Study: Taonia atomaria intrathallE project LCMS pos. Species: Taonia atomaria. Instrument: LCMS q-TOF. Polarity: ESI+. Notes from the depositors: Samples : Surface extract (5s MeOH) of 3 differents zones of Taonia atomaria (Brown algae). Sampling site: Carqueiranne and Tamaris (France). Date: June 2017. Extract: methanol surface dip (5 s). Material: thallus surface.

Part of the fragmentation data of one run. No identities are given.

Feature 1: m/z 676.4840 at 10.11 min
<peaks>
(676.4921,100)
(313.2731,3)
(259.1906,2)
(184.0729,1)
(674.4759,1)
(420.2518,1)
(241.1431,1)
(497.4197,1)
(474.3800,1)
(438.2623,1)
(456.3698,1)
(144.1014,1)
(674.5104,1)
</peaks>

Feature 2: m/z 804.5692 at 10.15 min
<peaks>
(804.5781,100)
(802.6194,5)
(784.6099,4)
(184.0736,3)
(502.3527,2)
(785.6130,2)
(520.3639,2)
(801.6066,2)
(800.6056,1)
(503.3562,1)
(786.6174,1)
(521.3670,1)
(333.2431,1)
</peaks>

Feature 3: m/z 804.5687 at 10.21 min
<peaks>
(804.5784,100)
(802.6200,7)
(784.6092,5)
(184.0731,4)
(502.3533,3)
(520.3643,3)
(785.6136,3)
(801.6084,2)
(333.2438,1)
(800.6060,1)
(503.3564,1)
(521.3679,1)
(786.6157,1)
(257.1915,1)
(81.0703,1)
</peaks>

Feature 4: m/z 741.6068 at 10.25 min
<peaks>
(741.6148,100)
(380.3161,36)
(439.3897,9)
(381.3197,9)
(116.0707,3)
(440.3934,2)
(398.3264,2)
(60.0807,1)
(70.0650,1)
</peaks>

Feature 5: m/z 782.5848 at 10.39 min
<peaks>
(782.5937,100)
(780.5779,4)
(184.0734,1)
(478.3528,1)
(522.3792,1)
(504.3689,1)
(496.3632,1)
</peaks>

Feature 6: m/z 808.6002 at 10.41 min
<peaks>
(808.6095,100)
(806.5938,11)
(504.3685,2)
(522.3790,1)
</peaks>

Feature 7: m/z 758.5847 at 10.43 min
<peaks>
(758.5933,100)
(756.5775,3)
(454.3534,1)
</peaks>

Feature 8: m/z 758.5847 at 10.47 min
<peaks>
(758.5934,100)
(756.5781,1)
(474.3789,1)
(456.3684,1)
(502.3531,1)
</peaks>

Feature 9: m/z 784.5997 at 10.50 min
<peaks>
(784.6091,100)
(782.5934,4)
(480.3683,1)
(522.3792,1)
</peaks>

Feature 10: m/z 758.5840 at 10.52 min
<peaks>
(758.5933,100)
(756.5778,1)
(474.3786,1)
(456.3683,1)
(502.3525,1)
</peaks>

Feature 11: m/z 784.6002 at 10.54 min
<peaks>
(784.6088,100)
(782.5931,4)
(480.3687,1)
(522.3786,1)
</peaks>

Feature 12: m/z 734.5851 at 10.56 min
<peaks>
(734.5928,100)
(732.5773,11)
(474.3786,1)
</peaks>

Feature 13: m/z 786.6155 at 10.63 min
<peaks>
(786.6246,100)
(784.6086,9)
(482.3839,1)
(522.3785,1)
</peaks>

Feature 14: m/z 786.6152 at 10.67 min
<peaks>
(786.6249,100)
(784.6086,5)
(482.3841,1)
(522.3790,1)
</peaks>

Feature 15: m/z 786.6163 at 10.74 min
<peaks>
(786.6246,100)
(784.6088,4)
(482.3838,1)
(522.3791,1)
</peaks>

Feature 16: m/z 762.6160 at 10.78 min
<peaks>
(762.6243,100)
(760.6088,43)
(759.5968,2)
</peaks>

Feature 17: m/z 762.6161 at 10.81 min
<peaks>
(762.6246,100)
(760.6089,30)
(759.5972,2)
</peaks>

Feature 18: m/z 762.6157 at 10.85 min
<peaks>
(762.6240,100)
(760.6083,30)
(335.2578,5)
(759.5972,2)
(305.2108,2)
(336.2612,1)
</peaks>

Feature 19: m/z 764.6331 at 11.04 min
<peaks>
(764.6412,100)
(762.6249,17)
(761.6130,4)
(760.6096,1)
(335.2586,1)
(184.0737,1)
(474.3799,1)
</peaks>

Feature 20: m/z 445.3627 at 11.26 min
<peaks>
(139.0754,100)
(69.0698,83)
(83.0855,75)
(57.0697,61)
(71.0855,52)
(81.0699,51)
(97.1011,41)
(95.0857,41)
(307.2993,33)
(165.0548,33)
(55.0542,28)
(417.3726,28)
(85.1014,28)
(165.0910,26)
(163.1482,25)
(109.1013,25)
(137.0597,24)
(111.1166,24)
(107.0855,23)
(151.0756,22)
(149.1325,21)
(93.0699,19)
(123.1170,18)
(135.1166,18)
(121.1012,17)
(193.0861,15)
(289.2892,12)
(203.1069,12)
(111.0804,11)
(177.0912,11)
(67.0541,10)
(140.0785,10)
(181.0860,10)
(169.0857,10)
(177.1640,9)
(175.1117,9)
</peaks>

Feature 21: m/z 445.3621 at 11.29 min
<peaks>
(139.0753,100)
(69.0698,81)
(83.0855,76)
(57.0699,59)
(81.0698,55)
(95.0856,43)
(71.0854,43)
(97.1013,36)
(55.0543,34)
(307.2994,30)
(165.0545,28)
(165.0910,26)
(85.1011,25)
(163.1481,22)
(149.1322,19)
(417.3730,19)
(107.0857,18)
(111.1168,18)
(93.0704,17)
(109.1011,17)
(151.0750,17)
(135.1168,16)
(193.0856,15)
(181.0857,13)
(121.1014,13)
(123.1165,12)
(137.0596,12)
(79.0543,11)
(67.0540,11)
(445.3669,9)
(111.0803,9)
(289.2888,9)
(140.0783,9)
(83.0491,8)
(177.0908,8)
(125.1326,8)
</peaks>

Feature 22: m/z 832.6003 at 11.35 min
<peaks>
(832.6094,100)
(522.3788,38)
(546.3792,19)
(523.3817,12)
(184.0729,11)
(520.3630,8)
(547.3822,7)
(528.3676,7)
(236.1496,5)
(504.3687,4)
(548.3932,4)
(830.5964,3)
(447.3834,3)
(203.1798,2)
(521.3676,2)
(474.1667,2)
(389.2754,2)
(524.3862,2)
(81.0696,2)
(393.3358,2)
(505.3709,2)
(524.2020,2)
(135.1167,2)
</peaks>

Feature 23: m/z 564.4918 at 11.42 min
<peaks>
(262.2531,100)
(280.2635,33)
(263.2565,22)
(266.2480,20)
(498.4676,18)
(482.4722,12)
(510.4680,11)
(250.2529,9)
(528.4781,9)
(81.0699,7)
(281.2671,7)
(95.0857,6)
(499.4710,6)
(276.2686,5)
(245.2266,4)
</peaks>

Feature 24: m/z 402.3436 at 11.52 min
<peaks>
(137.0596,100)
(177.0912,51)
(402.3492,33)
(138.0663,20)
(163.0752,16)
(191.1066,14)
(136.0519,13)
(83.0855,11)
(69.0698,11)
(57.0697,10)
(71.0855,7)
(150.0676,7)
(178.0945,6)
(97.1012,6)
(85.1013,5)
(55.0543,5)
(151.0746,4)
</peaks>

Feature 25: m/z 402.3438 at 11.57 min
<peaks>
(137.0595,100)
(177.0911,49)
(402.3494,29)
(163.0754,24)
(138.0662,18)
(191.1069,18)
(57.0698,15)
(69.0699,14)
(201.1636,13)
(83.0854,11)
(71.0856,10)
(136.0524,10)
(85.1012,6)
(150.0675,6)
(81.0696,6)
(178.0947,5)
(55.0541,5)
(97.1015,5)
</peaks>

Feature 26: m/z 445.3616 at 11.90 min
<peaks>
(139.0752,100)
(69.0698,74)
(83.0855,65)
(57.0700,37)
(81.0700,36)
(71.0854,34)
(95.0857,31)
(97.1008,29)
(55.0541,25)
(165.0541,24)
(307.2994,23)
(135.1164,20)
(149.1325,20)
(109.1011,19)
(165.0907,18)
(107.0854,18)
(123.1166,17)
(111.1167,17)
(163.1482,16)
(193.0860,13)
(417.3707,13)
(137.0595,11)
(151.0749,11)
(121.1011,10)
(85.1017,10)
(137.1323,10)
(85.0285,10)
(93.0700,9)
(289.2885,9)
(84.0890,8)
(140.0785,8)
(308.3029,8)
(67.0540,7)
(445.3671,7)
(177.1627,6)
(181.1572,6)
</peaks>

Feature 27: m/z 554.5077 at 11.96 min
<peaks>
(270.2431,100)
(271.2462,18)
(354.3380,10)
(372.3463,9)
(288.2542,8)
(106.0862,6)
(88.0759,5)
</peaks>

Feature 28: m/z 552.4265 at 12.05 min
<peaks>
(270.2425,100)
(119.0858,93)
(95.0857,79)
(171.1164,76)
(133.1005,75)
(147.1169,73)
(145.1018,71)
(460.3704,69)
(159.1169,68)
(157.1003,62)
(81.0698,60)
(173.1320,57)
(209.1330,56)
(175.1482,52)
(121.1008,52)
(109.1008,50)
(123.1173,50)
(107.0854,49)
(205.1589,44)
(185.1319,43)
(161.1327,40)
(211.1473,38)
(187.1474,38)
(69.0699,37)
(189.1635,36)
(197.1328,36)
(177.1643,36)
(105.0704,36)
(267.2109,36)
(93.0701,35)
(199.1490,34)
(135.1165,32)
(183.1169,32)
(203.1795,32)
(195.1174,31)
(237.1629,29)
</peaks>

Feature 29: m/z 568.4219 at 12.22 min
<peaks>
(444.3753,100)
(119.0853,71)
(121.1010,59)
(145.1010,49)
(157.1009,49)
(107.0856,44)
(147.1165,43)
(185.1320,42)
(177.1638,41)
(95.0855,40)
(159.1161,39)
(105.0699,38)
(536.4378,37)
(123.1169,33)
(267.2102,32)
(171.1164,32)
(109.1017,31)
(161.1323,30)
(211.1475,29)
(133.1008,29)
(197.1328,29)
(165.1271,29)
(177.1275,27)
(209.1320,27)
(173.1326,26)
(175.1483,25)
(203.1785,24)
(445.3771,23)
(137.1331,22)
(183.1165,22)
(81.0697,21)
(69.0700,20)
(537.4421,19)
(199.1475,19)
(225.1651,19)
(135.1165,19)
</peaks>

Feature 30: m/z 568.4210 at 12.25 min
<peaks>
(444.3761,100)
(119.0854,94)
(145.1012,63)
(147.1166,60)
(95.0858,49)
(121.1011,47)
(177.1642,46)
(133.1012,44)
(109.1008,40)
(197.1325,39)
(536.4382,39)
(93.0701,38)
(157.1014,37)
(159.1165,37)
(81.0694,36)
(105.0699,36)
(445.3801,35)
(165.1274,33)
(69.0700,31)
(175.1485,31)
(209.1324,31)
(185.1319,31)
(203.1786,25)
(123.1170,25)
(107.0858,25)
(171.1171,24)
(189.1639,24)
(211.1472,22)
(143.0868,22)
(183.1179,22)
(55.0538,20)
(137.1329,20)
(205.1584,20)
(161.1328,19)
(109.0640,19)
(135.1169,18)
</peaks>

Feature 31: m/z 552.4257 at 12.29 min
<peaks>
(205.1588,100)
(459.3635,54)
(336.2449,51)
(472.3701,49)
(119.0854,27)
(121.1011,21)
(460.3657,21)
(165.1273,20)
(145.1013,19)
(349.2525,19)
(206.1620,19)
(473.3742,18)
(157.1010,16)
(380.3078,15)
(231.1740,15)
(159.1164,15)
(147.1168,14)
(171.1174,14)
(191.1433,14)
(197.1324,13)
(283.2049,13)
(388.3126,13)
(175.1486,13)
(137.1325,12)
(177.1646,12)
(185.1321,12)
(173.1319,12)
(203.1799,11)
(95.0860,11)
(393.3158,11)
(267.2103,11)
(69.0695,11)
(187.1483,11)
(105.0699,10)
(337.2499,10)
(209.1321,10)
</peaks>

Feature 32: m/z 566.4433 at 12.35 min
<peaks>
(153.1276,100)
(171.1162,89)
(119.0855,85)
(133.1009,76)
(145.1014,71)
(209.1310,67)
(95.0857,64)
(121.1012,62)
(211.1478,56)
(157.1016,55)
(173.1322,55)
(201.1632,51)
(123.1163,48)
(197.1320,46)
(177.1638,46)
(147.1168,45)
(183.1171,45)
(175.1480,44)
(205.1591,43)
(159.1169,42)
(474.3885,41)
(187.1485,40)
(265.1938,40)
(69.0706,39)
(195.1172,39)
(185.1314,38)
(223.1490,36)
(109.1012,34)
(81.0692,34)
(107.0853,33)
(161.1312,33)
(219.1747,32)
(267.2105,30)
(475.3898,29)
(161.0966,29)
(199.1490,28)
</peaks>

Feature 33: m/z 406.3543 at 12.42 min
<peaks>
(363.3049,100)
(364.3084,27)
(361.2892,15)
(362.2925,8)
(279.2107,6)
</peaks>

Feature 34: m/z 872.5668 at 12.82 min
<peaks>
(593.2763,100)
(594.2797,40)
(592.2689,22)
(872.5783,15)
(533.2555,14)
(595.2828,8)
(534.2582,5)
</peaks>

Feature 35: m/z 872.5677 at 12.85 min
<peaks>
(593.2765,100)
(594.2798,37)
(592.2689,21)
(872.5790,14)
(533.2559,12)
(595.2831,7)
</peaks>

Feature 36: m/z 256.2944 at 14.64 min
<peaks>
(144.1743,100)
(71.0853,77)
(57.0701,62)
(58.0724,9)
(145.1780,8)
(69.0694,5)
(72.0887,5)
(58.0645,4)
</peaks>

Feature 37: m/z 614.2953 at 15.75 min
<peaks>
(365.3196,100)
(383.3303,80)
(481.2980,41)
(366.3231,32)
(384.3333,27)
(381.3150,19)
(255.2108,16)
(397.2031,12)
(179.1788,11)
(369.1712,10)
(482.3024,10)
(137.1323,9)
(81.0699,8)
(109.1017,8)
(205.1950,8)
(111.1165,8)
(165.1627,8)
(315.1248,7)
(69.0697,7)
(191.1794,7)
(273.2202,7)
(95.0856,6)
(463.2866,6)
(281.2241,6)
(299.2369,6)
(382.3171,6)
(309.2569,6)
(161.1326,5)
(123.1170,5)
(151.1477,5)
(217.1575,5)
(149.1327,4)
(483.3010,4)
(199.1478,4)
(231.1709,4)
</peaks>

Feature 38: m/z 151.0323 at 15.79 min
<peaks>
(88.0041,100)
(97.0092,84)
(106.0148,84)
(78.9990,80)
(111.0195,60)
(115.9639,53)
(120.0254,29)
(146.0297,27)
(89.0018,27)
(98.0070,23)
(107.0127,20)
(133.9754,20)
(126.9670,19)
(112.0174,18)
(118.0354,18)
(83.9954,16)
(98.0126,16)
(100.0135,15)
(124.9644,13)
(116.9721,13)
(79.9966,12)
(117.9593,12)
(96.0091,11)
(125.0105,11)
(128.0187,11)
(105.0026,10)
(113.9631,10)
(69.9936,10)
(135.9688,9)
(109.0189,9)
(77.9979,8)
(110.0194,8)
(123.0157,8)
(125.9597,8)
(126.9590,6)
(121.0238,5)
</peaks>

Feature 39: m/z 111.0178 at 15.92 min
<peaks>
(87.0039,100)
(96.0086,85)
(77.9988,30)
(105.0147,17)
(99.0129,15)
(70.0284,14)
(88.0034,13)
(56.9645,12)
(68.9939,12)
(100.0122,11)
(67.9952,9)
(108.9576,8)
(109.0383,7)
(95.0488,7)
(90.0100,6)
(106.0166,6)
(81.0432,5)
(82.0738,5)
(109.0172,5)
(82.0400,5)
(84.9943,5)
(88.0238,5)
(98.0133,5)
(89.0291,5)
(90.8961,5)
(99.9499,5)
(99.9426,5)
</peaks>

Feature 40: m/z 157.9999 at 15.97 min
<peaks>
(125.0024,100)
(97.0071,88)
(115.9636,59)
(106.9918,54)
(58.0647,51)
(116.9761,46)
(133.9743,46)
(56.9650,44)
(110.9581,36)
(148.0181,25)
(120.0224,22)
(74.9370,21)
(57.0701,20)
(131.9751,19)
(135.9693,17)
(128.9687,17)
(72.9851,15)
(126.9678,15)
(92.9484,15)
(130.9642,14)
(117.9606,13)
(78.9970,13)
(113.9653,12)
(108.9585,11)
(97.9915,10)
(116.0012,10)
(94.9439,9)
(154.9875,9)
(72.9364,9)
(132.9731,9)
(76.9320,8)
(112.9533,8)
(114.0238,8)
(141.9578,8)
(150.9571,7)
(134.9846,7)
</peaks>

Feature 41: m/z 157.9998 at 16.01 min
<peaks>
(97.0076,100)
(125.0019,79)
(106.9918,53)
(116.9762,46)
(56.9646,35)
(58.0651,30)
(120.0233,25)
(131.9743,20)
(110.9582,19)
(115.9637,19)
(133.9741,19)
(135.9691,15)
(72.9868,14)
(126.9690,12)
(102.0908,12)
(148.0176,10)
(72.9366,9)
(57.0698,9)
(108.9581,9)
(117.9593,9)
(113.0373,8)
(154.9890,8)
(46.0284,8)
(78.9966,7)
(117.9793,7)
(143.0122,7)
(90.9476,6)
(74.9367,6)
(116.0356,6)
(113.9641,5)
(55.0175,5)
(132.9759,5)
(128.9669,5)
(123.1151,5)
(94.9441,5)
(140.9499,4)
</peaks>
